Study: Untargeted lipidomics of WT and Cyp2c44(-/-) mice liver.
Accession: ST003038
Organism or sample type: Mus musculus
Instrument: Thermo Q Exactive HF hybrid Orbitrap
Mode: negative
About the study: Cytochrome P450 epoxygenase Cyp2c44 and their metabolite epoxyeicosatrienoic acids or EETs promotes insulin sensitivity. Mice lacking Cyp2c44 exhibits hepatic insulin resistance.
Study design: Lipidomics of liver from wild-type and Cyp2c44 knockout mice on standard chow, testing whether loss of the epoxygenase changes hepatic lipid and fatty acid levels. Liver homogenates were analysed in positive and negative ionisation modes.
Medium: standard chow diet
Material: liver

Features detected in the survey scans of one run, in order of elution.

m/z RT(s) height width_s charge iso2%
315.110 367 4.1e5 10 - -
383.281 367 3.9e5 11 - -
301.094 367 3.7e5 11 - -
828.502 367 3.6e5 9 - -
632.357 367 3.6e5 9 - -
417.178 367 3.5e5 11 - -
385.150 367 3.1e5 10 - -
447.188 367 3.0e5 10 - -
467.338 367 3.0e5 10 - -
203.056 367 2.9e5 12 - -
914.543 367 2.8e5 19 - -
683.474 367 2.8e5 11 - -
429.286 367 2.8e5 6 - -
469.317 367 2.7e5 10 - -
946.532 367 2.6e5 23 - -
840.468 367 2.5e5 5 - -
852.505 367 2.5e5 12 - -
245.067 367 2.4e5 11 - -
473.240 367 2.4e5 11 - -
498.425 367 2.4e5 11 - -
491.214 367 2.3e5 7 - -
669.458 367 2.3e5 9 - -
257.067 367 2.2e5 12 - -
345.119 367 2.2e5 11 - -
489.234 367 2.2e5 11 - -
475.256 367 1.9e5 9 - -
754.392 368 1.3e6 7 1 -
826.489 368 8.5e5 7 1 -
549.417 368 5.4e5 10 - -
824.473 368 4.1e5 7 - -
884.494 368 3.9e5 7 - -
293.180 368 3.8e5 7 - -
443.154 368 3.5e5 7 - -
650.368 368 3.5e5 4 - -
667.479 368 3.3e5 12 - -
472.156 368 3.2e5 9 - -
491.250 368 2.7e5 7 - -
507.370 368 2.6e5 10 - -
922.533 368 2.5e5 13 - -
554.415 368 2.5e5 10 - -
385.261 368 2.5e5 11 - -
217.108 368 2.5e5 57 - -
377.183 368 2.5e5 11 - -
435.188 368 2.2e5 7 - -
487.219 368 2.2e5 10 - -
721.527 368 2.1e5 14 - -
443.302 368 2.0e5 10 - -
498.388 368 1.7e5 9 - -
523.401 369 1.1e6 11 - -
551.433 369 1.1e6 12 1 -
539.433 369 1.0e6 11 1 -
567.427 369 1.0e6 11 - -
509.386 369 9.6e5 10 1 -
581.443 369 9.0e5 12 - -
379.322 369 8.5e5 4 - -
541.412 369 7.4e5 11 1 -
569.442 369 6.1e5 12 - -
460.365 369 5.9e5 3 - -
399.276 369 5.9e5 11 - -
465.358 369 5.1e5 9 - -
309.175 369 4.8e5 7 - -
681.494 369 4.6e5 11 - -
607.458 369 4.5e5 12 - -
461.240 369 4.3e5 10 - -
593.443 369 4.1e5 11 - -
641.463 369 4.0e5 12 - -
512.404 369 4.0e5 13 - -
431.193 369 4.0e5 11 - -
417.214 369 3.9e5 10 - -
683.510 369 3.8e5 11 - -
477.234 369 3.7e5 11 - -
641.498 369 3.5e5 12 - -
585.438 369 3.3e5 5 - -
261.098 369 3.2e5 12 - -
566.451 369 3.2e5 13 - -
315.182 369 3.1e5 7 - -
341.125 369 3.0e5 11 - -
391.199 369 2.9e5 10 - -
538.420 369 2.9e5 6 - -
247.083 369 2.8e5 15 - -
385.296 369 2.7e5 15 - -
355.141 369 2.7e5 10 - -
455.302 369 2.5e5 6 - -
612.492 369 2.5e5 9 - -
455.338 369 2.5e5 11 - -
462.128 369 2.4e5 5 - -
723.506 369 2.3e5 7 - -
505.265 369 2.0e5 5 - -
441.287 369 1.9e5 6 - -
594.378 371 1.3e6 5 1 -
479.411 371 7.9e5 7 - -
481.426 371 7.6e5 11 1 -
403.160 371 6.7e5 9 - -
497.422 371 5.1e5 12 - -
550.316 371 4.7e5 5 - -
325.240 371 3.1e5 5 - -
399.312 371 2.9e5 5 - -
447.224 371 2.9e5 11 - -
213.017 371 2.6e5 6 - -
627.448 371 2.5e5 7 - -
